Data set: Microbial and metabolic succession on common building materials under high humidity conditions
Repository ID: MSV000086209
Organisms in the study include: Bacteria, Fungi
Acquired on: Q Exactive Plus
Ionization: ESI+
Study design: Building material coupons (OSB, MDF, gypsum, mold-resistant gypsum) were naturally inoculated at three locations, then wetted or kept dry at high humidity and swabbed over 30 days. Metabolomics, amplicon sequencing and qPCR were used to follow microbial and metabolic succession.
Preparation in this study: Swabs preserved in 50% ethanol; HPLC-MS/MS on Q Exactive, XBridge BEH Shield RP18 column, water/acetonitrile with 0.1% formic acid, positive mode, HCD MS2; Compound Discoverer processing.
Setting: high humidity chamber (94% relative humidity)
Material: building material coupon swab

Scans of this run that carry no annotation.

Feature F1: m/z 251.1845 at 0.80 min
<m_z>59.0497 68.9131 81.0709 88.0761 98.9847 101.0597 120.0572 148.8167 149.0230 152.0468 155.1089 162.0996 165.1704 171.8892 177.0543 191.0460 194.9401 212.9540 233.1902</m_z>
<int>0.33 0.03 0.03 0.05 0.05 0.04 0.15 0.04 1.00 0.03 0.03 0.05 0.03 0.03 0.04 0.03 0.12 0.03 0.04</int>

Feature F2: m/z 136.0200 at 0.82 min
<m_z>55.9350 56.9429 72.9376 73.0653 74.0687 74.9533 89.0600 90.9480 91.0546 95.0500 100.9326 118.9425 122.8705 128.8947 136.0211</m_z>
<int>0.03 0.34 0.89 1.00 0.14 0.32 0.27 0.80 0.04 0.03 0.03 0.42 0.03 0.03 0.82</int>

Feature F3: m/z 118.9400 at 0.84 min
<m_z>56.9429 57.0705 60.9871 72.9375 73.0650 78.9974 90.9481 91.0545 92.0581 97.0079 100.1124 102.0131 113.9316 116.0545 118.9428</m_z>
<int>0.03 0.02 0.02 0.11 0.02 0.02 0.06 1.00 0.02 0.02 0.03 0.04 0.02 0.01 0.03</int>

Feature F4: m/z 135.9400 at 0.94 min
<m_z>56.9429 59.0497 72.9376 73.0653 74.0686 74.9531 89.0600 90.9478 95.0493 107.0492 113.9337 115.8536 117.0911 118.9426 127.1273</m_z>
<int>0.14 0.02 0.24 1.00 0.04 0.13 0.20 0.29 0.03 0.04 0.02 0.02 0.03 0.16 0.02</int>

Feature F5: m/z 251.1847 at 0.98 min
<m_z>59.0498 88.0927 90.0230 98.9842 101.0597 120.0570 149.0229 150.0269 162.0986 163.0750 177.0562 194.9405 205.1613</m_z>
<int>0.44 0.03 0.03 0.04 0.10 0.17 1.00 0.05 0.03 0.03 0.03 0.13 0.03</int>

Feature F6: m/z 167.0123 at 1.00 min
<m_z>59.0498 73.0653 79.0546 81.0704 84.9601 89.0601 93.0703 102.9706 105.0336 105.9631 107.0858 109.0651 111.0208 121.1014 125.9859 126.9722 130.9653 131.9302 131.9509 148.9760 149.0232 149.0443 149.0963 149.1322 149.9613 151.0965</m_z>
<int>0.04 0.17 0.01 0.01 1.00 0.06 0.03 0.08 0.05 0.05 0.05 0.03 0.06 0.04 0.05 0.01 0.01 0.02 0.03 0.01 0.23 0.06 0.03 0.02 0.03 0.03</int>

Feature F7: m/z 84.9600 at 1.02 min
<m_z>56.9655 61.0096 67.0169 84.9602</m_z>
<int>1.00 0.02 0.02 0.42</int>

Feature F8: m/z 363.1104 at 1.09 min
<m_z>84.9601 158.9278 186.9220 198.9393 204.9333 214.9169 215.9217 216.9507 228.9310 230.9656 232.9275 233.9320 250.9378 250.9595 253.0724 279.0526 291.6781 297.0651</m_z>
<int>0.06 0.05 0.13 0.02 0.06 1.00 0.04 0.06 0.01 0.01 0.80 0.02 0.18 0.01 0.01 0.02 0.01 0.02</int>

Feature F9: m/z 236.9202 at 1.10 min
<m_z>56.9654 84.9600 102.9705 103.0069 129.0222 133.0168 147.0324 159.0650 165.0430 173.0480 179.0004 189.9554 190.9151 190.9523 191.0232 191.0585 192.0612 197.0113 199.9408 200.0223 200.9367 208.9625 209.0691 217.9514 218.0320 218.9475 219.0533 219.0889</m_z>
<int>0.03 0.37 0.03 0.02 0.03 0.03 0.21 0.02 0.05 0.30 0.03 0.03 0.02 0.03 0.04 1.00 0.03 0.04 0.09 0.02 0.15 0.02 0.13 0.30 0.03 0.45 0.60 0.04</int>

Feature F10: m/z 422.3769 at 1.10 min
<m_z>84.9603 91.0542 118.9190 149.1298 158.9276 176.9392 186.9228 204.9342 214.9171 215.9217 216.9169 216.9506 218.9104 230.8894 232.9275 233.9316 234.9616 235.9246 236.9193 247.9044 250.9379 292.9073 308.9581 344.8745 362.8868 376.8572</m_z>
<int>0.07 0.02 0.01 0.01 0.03 0.02 0.09 0.03 1.00 0.02 0.01 0.07 0.03 0.02 0.81 0.03 0.05 0.01 0.02 0.01 0.22 0.01 0.02 0.08 0.06 0.02</int>

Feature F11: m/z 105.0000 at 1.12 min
<m_z>56.9655 68.9827 69.9833 75.0103 82.0180 84.0154 84.9601 86.9562 86.9644 86.9931 87.9937 91.0231 93.0202 95.0493 100.9911 105.0034</m_z>
<int>0.09 0.67 0.04 0.01 0.01 0.04 0.02 0.02 0.01 1.00 0.07 0.02 0.02 0.03 0.02 0.40</int>

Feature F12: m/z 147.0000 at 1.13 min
<m_z>56.9654 68.9827 69.9834 70.9803 82.0142 83.0148 84.0117 84.0812 84.9601 86.9931 87.9559 87.9937 88.9529 88.9906 92.9499 100.0245 100.9915 101.0253 102.0221 105.0032 106.0043 107.0009 110.0088 111.0095 112.0062 128.0191 129.0201 130.0165</m_z>
<int>0.09 0.15 0.12 0.07 0.33 0.24 0.16 0.05 0.75 0.33 0.09 0.20 0.98 0.16 0.08 0.30 0.06 0.21 0.14 0.16 0.09 0.07 0.70 0.70 0.50 0.91 1.00 0.68</int>

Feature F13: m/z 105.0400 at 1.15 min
<m_z>56.9655 68.9827 69.9834 75.0103 84.0153 84.9601 86.9563 86.9643 86.9931 87.9937 91.0231 93.0205 95.0493 100.9911</m_z>
<int>0.08 0.68 0.06 0.01 0.03 0.03 0.02 0.01 1.00 0.10 0.01 0.02 0.03 0.02</int>

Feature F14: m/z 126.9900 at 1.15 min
<m_z>56.9655 67.0547 68.9827 72.9376 75.0102 81.0703 82.0142 84.0152 84.9601 85.9634 86.9562 86.9931 90.9482 91.0232 96.0334 99.0035 100.0245 100.9913 105.0034 105.0386 109.0650 109.1011 110.0088 114.0437 115.0467 118.0349 119.0016 123.0136</m_z>
<int>0.12 0.02 0.33 0.04 0.02 0.07 0.88 0.04 0.23 0.06 0.03 0.99 0.02 0.09 0.02 0.02 1.00 0.04 0.66 0.08 0.02 0.02 0.67 0.02 0.02 0.11 0.04 0.03</int>

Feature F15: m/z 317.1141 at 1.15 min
<m_z>54.0424 71.0233 84.9601 158.9274 186.9223 204.9328 214.9172 216.9504 220.9052 223.0809 230.8894 230.9477 232.9273 234.8830 234.9614 247.1208 248.9001 248.9581 249.0004 250.9382 256.9637 258.9441 266.9399 299.1141</m_z>
<int>0.03 0.02 0.28 0.07 0.30 0.07 1.00 0.18 0.05 0.04 0.15 0.06 0.75 0.04 0.06 0.07 0.24 0.04 0.03 0.23 0.03 0.04 0.03 0.04</int>

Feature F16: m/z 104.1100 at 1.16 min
<m_z>56.9655 60.0814 60.9582 68.9827 75.0102 84.0154 84.9600 85.9634 86.9559 86.9931 91.0232 93.0205 104.1071</m_z>
<int>0.07 0.13 0.01 0.34 0.01 0.03 0.02 0.02 0.01 0.44 0.01 0.01 1.00</int>

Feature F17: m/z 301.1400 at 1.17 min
<m_z>84.9600 113.9338 145.0173 153.9644 158.9281 162.9194 186.9227 188.9551 190.9167 204.9334 208.9257 214.9171 215.0958 216.9010 216.9502 218.9092 232.9276 232.9626 232.9827 233.1057 234.9616 236.9192 237.9084 250.9386 251.1164 254.9310 273.1385 301.1382</m_z>
<int>0.50 0.06 0.11 0.05 0.06 0.05 0.27 0.09 0.06 0.10 0.05 1.00 0.05 0.07 0.17 0.50 0.83 0.08 0.10 0.11 0.08 0.47 0.08 0.21 0.06 0.08 0.07 0.51</int>

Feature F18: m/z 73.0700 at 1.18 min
<m_z>51.0631 55.0550 56.8012 56.9655 67.3680 69.6439 71.0556</m_z>
<int>0.02 0.05 0.03 1.00 0.02 0.02 0.03</int>

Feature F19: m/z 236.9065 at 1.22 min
<m_z>56.9655 84.9601 90.9766 133.0170 147.0324 148.8104 159.0653 165.0428 172.9425 173.0119 173.0481 179.0016 189.9561 190.9535 191.0585 197.0113 199.9409 200.0232 200.9367 208.9259 208.9631 209.0695 217.9511 218.0337 218.9137 218.9476 219.0534 219.0896</m_z>
<int>0.02 0.40 0.01 0.01 0.12 0.01 0.07 0.02 0.02 0.02 0.27 0.02 0.02 0.04 1.00 0.05 0.08 0.05 0.13 0.02 0.01 0.15 0.31 0.04 0.02 0.50 0.52 0.05</int>

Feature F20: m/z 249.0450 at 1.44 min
<m_z>84.9601 98.9759 100.1121 101.0598 104.0058 105.0345 114.0915 118.0780 129.0031 130.0048 143.0187 144.0204 147.0136 148.8144 155.0192 159.0141 160.1245 161.0294 161.0956 163.9520 171.0135 173.0294 174.9695 177.0239 189.0241 190.0251 192.9112 249.0453</m_z>
<int>0.04 0.03 0.03 0.03 0.03 0.03 0.27 0.21 1.00 0.04 0.55 0.05 0.48 0.03 0.12 0.14 0.04 0.17 0.42 0.03 0.04 0.04 0.05 0.05 0.77 0.05 0.03 0.12</int>

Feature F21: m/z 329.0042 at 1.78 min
<m_z>75.0266 91.0544 98.9844 114.0917 149.0233 208.8828 236.8781 243.1140 246.8622 264.8725 267.9698 282.8825</m_z>
<int>0.11 0.26 1.00 0.08 0.10 0.03 0.09 0.02 0.03 0.13 0.02 0.03</int>

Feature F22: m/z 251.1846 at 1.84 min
<m_z>59.0498 63.9842 73.0653 88.0763 95.0857 98.9844 101.0597 113.9386 113.9631 116.9635 120.0571 149.0228 150.0266 163.0754 176.9848 241.0851</m_z>
<int>0.40 0.02 0.03 0.04 0.04 0.15 0.06 0.04 0.03 0.06 0.19 1.00 0.05 0.04 0.04 0.03</int>

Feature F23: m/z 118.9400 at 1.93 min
<m_z>56.9428 56.9654 57.0705 58.0657 60.9870 72.0814 72.9376 73.0653 78.9978 79.0545 80.1010 87.0118 90.9481 91.0546 92.0579 95.9387 97.0078 99.8754 100.1122 100.9569 101.0238 101.0602 118.9429</m_z>
<int>0.01 0.03 0.02 0.01 0.01 0.01 0.12 0.02 0.02 0.02 0.01 0.01 0.07 1.00 0.03 0.01 0.01 0.01 0.03 0.02 0.01 0.01 0.03</int>

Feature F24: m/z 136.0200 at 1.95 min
<m_z>56.9428 72.9377 73.0653 74.0685 74.9532 89.0599 90.0636 90.9479 91.0545 93.0701 95.0493 105.9950 116.9633 118.9427 136.0212</m_z>
<int>0.14 0.47 1.00 0.12 0.13 0.20 0.02 0.43 0.05 0.03 0.03 0.02 0.03 0.17 0.87</int>

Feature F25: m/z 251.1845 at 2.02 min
<m_z>59.0498 59.9280 63.9631 72.9191 98.9846 100.1128 101.0599 104.1024 120.0569 134.9743 149.0231 150.0272 177.0547 179.0040 218.7933</m_z>
<int>0.31 0.02 0.03 0.03 0.05 0.02 0.12 0.03 0.20 0.05 1.00 0.03 0.05 0.03 0.03</int>

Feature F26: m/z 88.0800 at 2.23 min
<m_z>56.9654 70.0657 72.0449 77.9286</m_z>
<int>0.45 0.82 1.00 0.17</int>

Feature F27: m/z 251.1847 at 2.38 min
<m_z>57.0338 59.0498 72.9204 79.0546 88.0761 98.9843 101.0600 120.0570 127.9335 149.0230 165.1850 177.0546 194.9406 245.9856</m_z>
<int>0.03 0.33 0.03 0.03 0.04 0.12 0.06 0.18 0.03 1.00 0.02 0.04 0.03 0.03</int>

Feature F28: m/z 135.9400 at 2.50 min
<m_z>55.9350 56.9429 59.0498 72.9376 73.0290 73.0653 74.0686 74.9533 79.0546 81.0703 89.0600 90.0633 90.9480 91.0545 93.0701 95.0494 95.0857 107.0493 107.0855 108.9582 117.0909 118.9426 119.0854</m_z>
<int>0.02 0.04 0.05 0.27 0.01 1.00 0.09 0.04 0.01 0.03 0.22 0.01 0.39 0.04 0.01 0.05 0.02 0.05 0.02 0.01 0.03 0.14 0.01</int>

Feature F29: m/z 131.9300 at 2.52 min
<m_z>60.0449 64.9655 67.0546 69.0702 71.0497 72.9376 73.0653 75.0263 85.0652 86.0605 87.0445 90.9480 97.0097 97.0654 105.0701 113.0598 113.9340 113.9637 114.0913 115.0755</m_z>
<int>0.04 0.01 0.01 0.01 0.01 1.00 0.16 0.01 0.03 0.02 0.03 0.32 0.01 0.01 0.02 0.01 0.01 0.76 0.05 0.01</int>

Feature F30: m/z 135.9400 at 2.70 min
<m_z>56.9428 72.9376 73.0653 74.9531 89.0600 90.0235 90.9479 91.0543 95.0493 107.0493 113.9323 118.9428</m_z>
<int>0.15 0.29 1.00 0.11 0.20 0.03 0.25 0.04 0.03 0.03 0.03 0.13</int>

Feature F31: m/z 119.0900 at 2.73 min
<m_z>55.9107 56.9429 57.0706 72.9377 78.9975 90.9476 91.0545 92.0579 97.0080 102.0130</m_z>
<int>0.01 0.04 0.02 0.20 0.04 0.12 1.00 0.03 0.02 0.02</int>

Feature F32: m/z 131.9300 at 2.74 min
<m_z>60.0451 67.0547 69.0704 71.0497 72.9377 73.0653 73.9378 75.0264 85.0649 86.0604 88.9314 90.9480 91.0544 105.0702 113.9299 113.9637 114.0549 114.0916 115.0756</m_z>
<int>0.03 0.01 0.02 0.02 1.00 0.13 0.01 0.02 0.04 0.02 0.01 0.29 0.02 0.02 0.01 0.75 0.01 0.02 0.02</int>

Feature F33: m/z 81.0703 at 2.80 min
<m_z>79.0547 81.0703</m_z>
<int>0.64 1.00</int>

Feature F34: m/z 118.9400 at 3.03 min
<m_z>56.9429 57.0706 58.0658 72.9376 73.0769 74.9536 78.9976 90.9480 91.0545 97.0081 100.1123 101.0601 118.9430</m_z>
<int>0.05 0.01 0.02 0.18 0.01 0.02 0.02 0.13 1.00 0.02 0.03 0.03 0.04</int>

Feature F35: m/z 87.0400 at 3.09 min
<m_z>56.9653 59.0497 60.0811 70.0658</m_z>
<int>0.18 0.26 0.12 1.00</int>

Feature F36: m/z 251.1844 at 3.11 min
<m_z>51.9632 59.0498 81.0705 85.0208 88.0757 95.0862 98.9843 101.0599 113.9350 120.0570 148.8141 149.0229 159.9238 162.1000 194.9413</m_z>
<int>0.02 0.35 0.03 0.03 0.04 0.03 0.05 0.05 0.03 0.15 0.04 1.00 0.03 0.03 0.05</int>

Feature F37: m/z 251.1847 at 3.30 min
<m_z>57.0337 57.0705 59.0498 73.0652 76.0833 81.0703 90.9481 98.9843 101.0599 118.0772 120.0569 130.9666 148.8147 149.0230 150.0261 162.1007 163.0058 163.0753 164.9839 171.1380 177.0546 187.9162 194.9408 211.0173</m_z>
<int>0.02 0.02 0.40 0.02 0.02 0.02 0.02 0.09 0.09 0.02 0.19 0.02 0.02 1.00 0.04 0.02 0.02 0.03 0.02 0.02 0.03 0.02 0.09 0.02</int>

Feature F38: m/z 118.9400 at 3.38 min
<m_z>56.9428 72.0815 72.9377 73.0652 77.0234 78.9050 78.9973 79.0544 90.0219 90.9479 91.0545 97.0077 100.1119 101.0600 102.0129 112.8793 118.9428</m_z>
<int>0.06 0.02 0.20 0.01 0.03 0.01 0.06 0.03 0.01 0.12 1.00 0.03 0.03 0.02 0.02 0.01 0.04</int>

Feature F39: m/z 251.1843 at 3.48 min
<m_z>59.0497 72.9196 81.0704 88.0759 98.9844 101.0599 113.9307 120.0570 144.1857 149.0228 154.1791 160.9895 162.0999 163.0752 194.9417 200.9722 233.1896</m_z>
<int>0.31 0.03 0.02 0.04 0.11 0.06 0.03 0.20 0.03 1.00 0.03 0.02 0.02 0.03 0.06 0.03 0.02</int>

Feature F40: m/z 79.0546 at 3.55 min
<m_z>50.6380 55.7440 56.9654 60.2634 61.0114 63.9983 66.0751 79.0548</m_z>
<int>0.11 0.08 0.14 0.10 0.19 1.00 0.10 0.41</int>

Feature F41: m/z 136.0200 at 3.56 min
<m_z>56.9428 72.9377 73.0652 74.9533 89.0600 90.9480 118.9426 127.8847 136.0213</m_z>
<int>0.41 0.51 1.00 0.44 0.11 0.58 0.37 0.06 0.63</int>

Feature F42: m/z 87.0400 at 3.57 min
<m_z>59.0498 60.0813 70.0658</m_z>
<int>0.13 0.17 1.00</int>

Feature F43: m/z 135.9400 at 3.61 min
<m_z>55.9349 56.9429 59.0498 72.9376 73.0653 74.0686 74.9532 79.0546 81.0702 89.0600 90.9480 91.0544 93.0699 95.0497 107.0491 107.0856 108.9584 117.0909 118.9425 119.0855</m_z>
<int>0.03 0.16 0.04 0.50 1.00 0.08 0.12 0.01 0.04 0.19 0.54 0.04 0.01 0.05 0.06 0.01 0.01 0.03 0.22 0.01</int>

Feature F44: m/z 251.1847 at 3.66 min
<m_z>59.0498 73.8809 81.0702 88.0759 90.0247 98.9842 101.0599 120.0571 140.8850 149.0231 150.0262 163.9747 177.0544 194.9410 233.1916</m_z>
<int>0.37 0.03 0.03 0.04 0.03 0.04 0.07 0.18 0.03 1.00 0.04 0.04 0.04 0.04 0.04</int>

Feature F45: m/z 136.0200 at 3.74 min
<m_z>50.9532 55.9350 56.9430 72.9376 73.0653 74.0686 74.9532 78.0574 89.0601 90.9480 107.0866 117.8462 118.9427 136.0212</m_z>
<int>0.03 0.04 0.33 0.72 1.00 0.07 0.35 0.04 0.18 0.74 0.05 0.04 0.29 0.77</int>

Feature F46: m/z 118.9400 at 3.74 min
<m_z>55.9351 56.9427 58.0659 72.0814 72.9376 78.9975 90.9479 91.0546 92.0579 93.0870 97.0079 100.0765 100.1121 118.9428</m_z>
<int>0.01 0.02 0.01 0.01 0.08 0.06 0.10 1.00 0.02 0.01 0.02 0.01 0.02 0.03</int>

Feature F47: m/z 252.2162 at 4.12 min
<m_z>54.9660 59.0499 73.0653 79.9317 91.9290 98.9846 101.0600 113.9377 120.0570 146.0539 149.0227 150.0266 212.0375 230.0484</m_z>
<int>0.04 0.44 0.10 0.07 0.06 0.09 0.23 0.06 0.12 0.06 1.00 0.14 0.08 0.08</int>

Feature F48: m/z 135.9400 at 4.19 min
<m_z>56.9428 72.9377 73.0654 74.0687 74.9533 81.0704 89.0599 90.9480 95.0495 107.0497 107.0862 118.9426 126.8529</m_z>
<int>0.15 0.46 1.00 0.04 0.14 0.03 0.18 0.47 0.04 0.05 0.03 0.26 0.02</int>

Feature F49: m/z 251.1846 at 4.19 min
<m_z>58.9283 59.0498 64.0438 88.8910 98.9843 101.0597 104.1387 120.0569 134.9723 149.0229 177.0542 194.9412</m_z>
<int>0.02 0.30 0.02 0.03 0.10 0.06 0.02 0.24 0.03 1.00 0.03 0.04</int>

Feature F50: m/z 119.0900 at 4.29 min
<m_z>51.0682 56.9429 57.0706 72.9377 77.0232 78.9976 90.9481 91.0546 92.0581 94.8589 97.0080 102.0134</m_z>
<int>0.01 0.05 0.01 0.19 0.02 0.07 0.15 1.00 0.06 0.01 0.06 0.07</int>

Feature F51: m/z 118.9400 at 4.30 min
<m_z>56.9428 57.0704 72.9376 74.9535 78.9974 90.9480 91.0545 97.0081 102.0134 118.9425</m_z>
<int>0.05 0.03 0.25 0.02 0.05 0.16 1.00 0.04 0.03 0.04</int>
